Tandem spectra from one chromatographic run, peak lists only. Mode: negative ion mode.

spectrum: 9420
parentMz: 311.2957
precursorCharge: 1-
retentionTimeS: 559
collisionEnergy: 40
peakList:
  300.9868: 8
  242.9689: 6
  242.9460: 9
  186.9385: 4
  183.0112: 3
  174.9778: 7
  174.9556: 100
  149.0962: 8
  146.9603: 54
  118.9653: 8
  78.9579: 4

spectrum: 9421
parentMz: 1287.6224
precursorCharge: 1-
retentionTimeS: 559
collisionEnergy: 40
peakList:
  713.7042: 44
  540.5906: 31
  515.3629: 36
  499.8745: 35
  390.0350: 29
  303.3352: 27
  301.0230: 100
  300.9617: 97
  300.9059: 28
  112.9849: 35

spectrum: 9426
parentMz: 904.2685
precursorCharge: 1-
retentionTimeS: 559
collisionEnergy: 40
peakList:
  710.3960: 31
  374.6594: 13
  300.9885: 100
  77.0229: 14

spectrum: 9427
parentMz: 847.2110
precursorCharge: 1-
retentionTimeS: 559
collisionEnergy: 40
peakList:
  300.9806: 47
  217.6373: 49
  217.6114: 100
  168.5063: 22
  107.6016: 20
  64.9461: 17
  62.8429: 21
  62.3811: 26

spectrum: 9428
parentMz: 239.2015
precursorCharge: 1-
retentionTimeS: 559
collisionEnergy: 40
peakList:
  239.2016: 90
  223.0282: 100
  218.9898: 4
  102.9558: 25
  91.0210: 7
  74.9897: 6

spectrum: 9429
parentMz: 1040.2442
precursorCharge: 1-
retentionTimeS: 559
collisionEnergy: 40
peakList:
  660.1631: 25
  452.2858: 20
  418.3179: 21
  301.0001: 100
  255.2363: 32
  212.8922: 23
  182.0835: 24
  112.9855: 26
  93.9233: 19

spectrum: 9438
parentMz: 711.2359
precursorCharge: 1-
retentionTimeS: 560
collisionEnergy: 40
peakList:
  512.0878: 15
  507.3619: 16
  507.2760: 100
  316.1853: 12
  301.0113: 48
  300.9677: 32
  279.2325: 78
  152.9964: 36
  147.0968: 14
  123.8845: 12
  117.0714: 11
  78.9583: 16
  53.9514: 15

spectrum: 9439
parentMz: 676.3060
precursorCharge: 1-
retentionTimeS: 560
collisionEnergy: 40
peakList:
  498.6959: 17
  300.9793: 100
  275.2053: 15
  112.9844: 85
  112.9775: 25

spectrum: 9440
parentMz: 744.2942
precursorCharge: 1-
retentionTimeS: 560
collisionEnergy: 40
peakList:
  711.5869: 39
  669.0713: 17
  511.7651: 15
  451.7443: 19
  358.7306: 14
  354.0288: 14
  346.3020: 15
  301.0176: 25
  300.9758: 100
  281.2540: 41
  267.2661: 14
  112.9855: 36
  104.9647: 17
  96.8848: 14
  89.1209: 16
  76.0747: 15

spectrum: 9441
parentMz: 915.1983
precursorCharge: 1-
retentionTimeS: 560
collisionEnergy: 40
peakList:
  711.3823: 59
  608.5462: 29
  579.8889: 27
  301.0112: 100
  300.9659: 90
  160.0136: 25

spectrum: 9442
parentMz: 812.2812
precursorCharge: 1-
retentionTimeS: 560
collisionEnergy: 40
peakList:
  598.0853: 8
  506.9400: 7
  375.3176: 8
  300.9938: 26
  252.9395: 9
  214.8383: 100
  96.9454: 7

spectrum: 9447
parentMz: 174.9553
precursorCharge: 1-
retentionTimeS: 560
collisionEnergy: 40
peakList:
  174.9555: 16
  160.9762: 4
  146.9604: 100
  118.9652: 31

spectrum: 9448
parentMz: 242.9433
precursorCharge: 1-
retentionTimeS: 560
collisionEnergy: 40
peakList:
  174.9757: 4
  174.9554: 100
  146.9602: 75
  118.9652: 14

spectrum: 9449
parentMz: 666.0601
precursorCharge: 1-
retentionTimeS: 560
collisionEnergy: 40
peakList:
  666.0599: 100
  631.7725: 6
  602.1618: 6
  409.9098: 6
  301.0043: 19
  247.2901: 7
  213.8854: 44
  213.8592: 48
  184.0420: 22
  113.0170: 6
  99.9260: 8

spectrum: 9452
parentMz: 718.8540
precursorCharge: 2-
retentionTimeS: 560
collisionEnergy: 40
peakList:
  800.6586: 19
  710.9390: 33
  360.3240: 16
  353.4547: 17
  301.0049: 100
  300.9618: 32
  174.9547: 20
  128.8013: 16
  126.6151: 15

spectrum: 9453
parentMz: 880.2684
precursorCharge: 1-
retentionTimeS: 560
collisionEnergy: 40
peakList:
  711.5336: 44
  711.4095: 31
  367.9368: 23
  337.0072: 23
  301.0139: 83
  300.9705: 100
  145.1785: 22
  63.0326: 18

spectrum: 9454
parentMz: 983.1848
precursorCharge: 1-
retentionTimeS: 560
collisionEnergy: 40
peakList:
  512.3744: 21
  507.2822: 94
  301.0169: 59
  300.9642: 39
  279.2333: 100
  269.2431: 24
  221.7502: 29
  152.9967: 32
  93.9005: 20
  82.0325: 24

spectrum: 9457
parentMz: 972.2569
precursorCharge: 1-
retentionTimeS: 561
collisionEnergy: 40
peakList:
  709.9669: 27
  452.2862: 29
  300.9845: 100
  287.1721: 12
  282.8633: 14
  255.2348: 33

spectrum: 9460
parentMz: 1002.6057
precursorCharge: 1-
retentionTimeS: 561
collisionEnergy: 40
peakList:
  607.2042: 11
  507.2710: 60
  472.3755: 11
  301.0016: 54
  281.2507: 24
  279.2325: 100
  78.9580: 18

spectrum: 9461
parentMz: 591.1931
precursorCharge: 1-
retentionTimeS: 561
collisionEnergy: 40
peakList:
  545.2210: 4
  455.2196: 17
  347.2264: 10
  329.0009: 16
  328.9626: 5
  318.9568: 4
  310.9924: 5
  310.9567: 8
  300.9921: 19
  279.2370: 8
  260.9789: 4
  250.9668: 6
  248.9647: 9
  242.9672: 4
  236.9502: 4
  220.9830: 25
  220.8522: 3
  192.9897: 4
  190.0757: 3
  186.9408: 8
  180.9738: 5
  180.9240: 6
  174.9795: 11
  164.9269: 3
  158.9620: 3
  152.9950: 100
  150.9808: 4
  141.8577: 3
  136.9326: 6
  114.9898: 6
  112.9845: 30
  96.9694: 5
  78.9580: 43

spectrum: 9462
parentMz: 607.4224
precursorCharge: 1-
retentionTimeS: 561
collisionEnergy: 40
peakList:
  395.0434: 13
  340.7245: 13
  304.7251: 12
  301.0026: 100
  300.9612: 15
  172.9737: 13

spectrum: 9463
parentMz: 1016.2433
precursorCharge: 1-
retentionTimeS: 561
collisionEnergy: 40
peakList:
  416.3227: 38
  396.0400: 38
  300.9883: 100
  137.1458: 34

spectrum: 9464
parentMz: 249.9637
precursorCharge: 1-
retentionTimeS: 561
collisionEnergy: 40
peakList:
  206.1654: 7
  205.1611: 4
  181.9792: 5
  113.9880: 100
  112.9844: 95
  56.9445: 4

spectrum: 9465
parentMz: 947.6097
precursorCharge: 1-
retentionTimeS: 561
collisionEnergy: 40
peakList:
  710.4803: 25
  620.5004: 27
  541.5211: 26
  524.0391: 24
  521.8122: 26
  467.8530: 24
  452.2851: 61
  361.2750: 23
  338.0638: 22
  300.9874: 100
  300.9329: 20
  255.2345: 60
  77.9013: 23

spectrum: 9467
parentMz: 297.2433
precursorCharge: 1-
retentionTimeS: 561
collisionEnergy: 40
peakList:
  297.2435: 100
  276.9954: 3
  264.9880: 2
  256.9877: 2
  228.9921: 2
  225.2223: 8
  160.9772: 3
  149.0093: 4
  132.9812: 2
  71.0132: 2
  59.0126: 44
  57.0337: 2

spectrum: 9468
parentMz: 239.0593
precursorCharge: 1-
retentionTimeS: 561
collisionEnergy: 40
peakList:
  223.0281: 100
  222.9928: 3
  218.9894: 4
  190.9946: 3
  149.0105: 3
  102.9557: 29
  91.0210: 6
  74.9895: 5
  59.0131: 3

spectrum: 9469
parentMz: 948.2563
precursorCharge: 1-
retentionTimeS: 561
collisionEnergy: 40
peakList:
  452.2845: 14
  376.6851: 9
  300.9759: 27
  255.2378: 20
  215.1545: 100
  215.1297: 18
  106.9079: 9
  86.0786: 9

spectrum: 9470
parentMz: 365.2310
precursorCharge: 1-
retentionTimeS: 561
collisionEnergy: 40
peakList:
  365.2307: 57
  347.2633: 4
  344.9890: 4
  324.9986: 7
  304.9892: 5
  300.9796: 12
  297.2439: 100
  276.9946: 6
  247.2061: 3
  241.8953: 4
  228.9669: 9
  225.2232: 6
  214.2330: 33
  214.2068: 27
  206.1295: 3
  160.9774: 13
  160.9639: 4
  152.9417: 4
  132.9816: 10
  108.9899: 4
  59.0127: 60

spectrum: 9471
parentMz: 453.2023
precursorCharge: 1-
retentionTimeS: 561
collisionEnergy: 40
peakList:
  453.2090: 14
  316.9483: 4
  300.9692: 3
  256.2362: 73
  255.2327: 24
  248.9604: 41
  196.0378: 5
  180.9723: 22
  112.9844: 100
  78.9579: 9

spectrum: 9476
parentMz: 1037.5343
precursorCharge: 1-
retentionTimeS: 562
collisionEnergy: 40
peakList:
  689.1396: 15
  641.8868: 15
  588.8155: 15
  507.2744: 100
  301.0279: 37
  300.9674: 49
  279.2326: 72
  221.7501: 21
  152.9966: 32
  78.9586: 20

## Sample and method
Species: Triticum aestivum
Instrument: Thermo Q Exactive HF-X Orbitrap
Preparation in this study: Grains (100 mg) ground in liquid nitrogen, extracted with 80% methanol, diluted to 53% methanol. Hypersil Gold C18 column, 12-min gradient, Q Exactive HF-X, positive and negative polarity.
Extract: 80% methanol
Strain: Zhoumai 22
Material: grain
Method: negative polarity, C18
Sample: sample source: wheat grains
Dataset: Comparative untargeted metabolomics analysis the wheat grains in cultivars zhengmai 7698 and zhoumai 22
